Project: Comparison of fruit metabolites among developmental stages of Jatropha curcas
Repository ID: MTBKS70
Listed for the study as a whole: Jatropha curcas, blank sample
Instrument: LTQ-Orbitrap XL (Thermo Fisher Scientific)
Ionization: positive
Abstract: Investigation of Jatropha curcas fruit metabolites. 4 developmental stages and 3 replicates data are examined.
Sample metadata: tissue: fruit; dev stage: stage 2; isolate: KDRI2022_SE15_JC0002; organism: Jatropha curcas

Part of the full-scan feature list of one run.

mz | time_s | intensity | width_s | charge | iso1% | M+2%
235.186 | 2984 | 7.8e4 | 21 | 1 | 18 | -
235.175 | 2984 | 7.5e4 | 25 | - | - | -
102.091 | 2988 | 6.3e5 | 15 | - | - | -
102.091 | 2999 | 4.8e5 | 9 | - | - | -
228.232 | 3001 | 8.4e4 | 17 | 1 | 14 | -
649.559 | 3014 | 5.3e5 | 13 | 1 | 44 | 8
355.284 | 3014 | 4.6e5 | 15 | 1 | 23 | 2
961.844 | 3014 | 4.5e5 | 15 | 1 | 77 | 22
197.119 | 3016 | 7.0e4 | 16 | 2 | 23 | -
235.175 | 3018 | 9.1e4 | 52 | - | - | -
699.596 | 3028 | 3.7e5 | 391 | - | - | -
885.792 | 3028 | 2.9e5 | 7 | 1 | 75 | 20
643.588 | 3028 | 1.5e5 | 19 | 1 | 40 | -
937.863 | 3028 | 1.4e5 | 12 | 1 | 66 | 14
1098.887 | 3028 | 1.4e5 | 14 | 1 | 71 | 30
685.635 | 3028 | 1.2e5 | 17 | 1 | 47 | 10
625.276 | 3028 | 1.1e5 | 107 | - | - | -
666.604 | 3028 | 8.2e4 | 51 | 1 | 40 | -
1370.092 | 3028 | 8.0e4 | 10 | 1 | 99 | 48
607.266 | 3028 | 7.4e4 | 304 | 1 | 30 | -
267.268 | 3028 | 6.5e4 | 17 | 1 | 21 | -
228.196 | 3030 | 1.2e5 | 128 | 1 | 16 | -
102.091 | 3038 | 4.4e5 | 19 | - | - | -
235.174 | 3044 | 7.6e4 | 12 | - | - | -
309.243 | 3047 | 9.9e4 | 17 | 1 | 17 | -
102.091 | 3061 | 3.9e5 | 19 | - | - | -
693.379 | 3074 | 1.1e5 | 13 | 1 | 52 | 14
310.311 | 3079 | 4.6e5 | 35 | - | - | -
650.627 | 3079 | 7.0e4 | 49 | 1 | 42 | 13
102.091 | 3083 | 3.5e5 | 108 | - | - | -
235.175 | 3083 | 1.3e5 | 22 | - | - | -
338.333 | 3083 | 1.0e5 | 29 | - | - | -
338.349 | 3083 | 8.9e4 | 34 | 1 | 15 | 24
338.352 | 3083 | 8.8e4 | 24 | 1 | 15 | 24
311.314 | 3084 | 9.6e4 | 34 | - | - | -
344.316 | 3098 | 8.8e4 | 17 | 1 | 18 | -
998.290 | 3099 | 6.5e4 | 71 | 1 | 79 | 62
280.264 | 3113 | 7.1e4 | 14 | 1 | 23 | -
337.238 | 3115 | 1.2e5 | 21 | 1 | 25 | -
170.097 | 3117 | 1.1e5 | 531 | - | - | -
284.295 | 3122 | 4.9e5 | 36 | 1 | 19 | 2
1286.170 | 3128 | 8.7e4 | 287 | 1 | 108 | 61
235.175 | 3135 | 8.6e4 | 11 | - | - | -
235.175 | 3144 | 9.5e4 | 45 | - | - | -
607.256 | 3155 | 2.8e5 | 16 | 1 | 38 | -
607.292 | 3156 | 3.2e5 | 22 | 1 | 39 | -
171.149 | 3156 | 1.6e5 | 819 | - | - | -
650.627 | 3166 | 8.0e4 | 15 | 1 | 45 | -
700.600 | 3169 | 1.6e5 | 243 | - | - | -
235.175 | 3173 | 1.2e5 | 37 | - | - | -
363.290 | 3173 | 1.1e5 | 13 | 1 | 26 | -
104.107 | 3173 | 1.0e5 | 49 | - | - | -
439.306 | 3175 | 1.1e5 | 11 | 1 | 27 | -
336.326 | 3180 | 1.1e5 | 30 | 1 | 27 | -
102.091 | 3192 | 2.5e5 | 92 | - | - | -
235.186 | 3192 | 1.4e5 | 43 | 1 | 17 | -
235.175 | 3192 | 1.4e5 | 57 | - | - | -
378.042 | 3192 | 8.4e4 | 233 | - | - | -
585.416 | 3209 | 7.1e4 | 13 | 1 | 34 | -
602.442 | 3209 | 6.6e4 | 12 | 1 | 32 | -
382.029 | 3218 | 1.5e5 | 445 | - | - | -
104.107 | 3218 | 1.4e5 | 10 | - | - | -
309.998 | 3220 | 2.0e5 | 447 | - | - | -
235.184 | 3220 | 1.4e5 | 101 | 1 | 10 | -
235.175 | 3220 | 1.3e5 | 23 | - | - | -
235.175 | 3237 | 1.0e5 | 36 | - | - | -
102.128 | 3253 | 2.0e5 | 1036 | - | - | -
235.176 | 3285 | 1.2e5 | 23 | - | - | -
102.092 | 3296 | 2.6e5 | 92 | - | - | -
829.708 | 3296 | 1.1e5 | 260 | 1 | 59 | -
236.178 | 3296 | 9.3e4 | 379 | 1 | 16 | -
365.269 | 3305 | 2.7e5 | 19 | 1 | 24 | -
235.175 | 3338 | 1.3e5 | 34 | - | - | -
308.001 | 3343 | 2.1e5 | 447 | - | - | -
235.175 | 3352 | 9.4e4 | 34 | - | - | -
235.177 | 3359 | 9.9e4 | 11 | - | - | -
282.280 | 3368 | 4.8e5 | 19 | 1 | 20 | 2
256.264 | 3372 | 3.8e5 | 27 | 1 | 17 | 1
235.175 | 3388 | 1.0e5 | 32 | - | - | -
235.186 | 3389 | 1.2e5 | 41 | 1 | 12 | -
663.455 | 3391 | 1.2e5 | 42 | 1 | 49 | 12
593.277 | 3395 | 2.6e5 | 18 | 1 | 36 | 7
102.092 | 3395 | 2.1e5 | 42 | - | - | -
378.042 | 3396 | 7.5e4 | 41 | - | - | -
235.185 | 3398 | 1.3e5 | 75 | 1 | 16 | -
171.149 | 3403 | 1.3e5 | 11 | - | - | -
621.271 | 3411 | 6.1e5 | 9 | 1 | 39 | 6
111.020 | 3414 | 6.6e5 | 8 | - | - | -
146.980 | 3414 | 4.3e5 | 6 | - | - | -
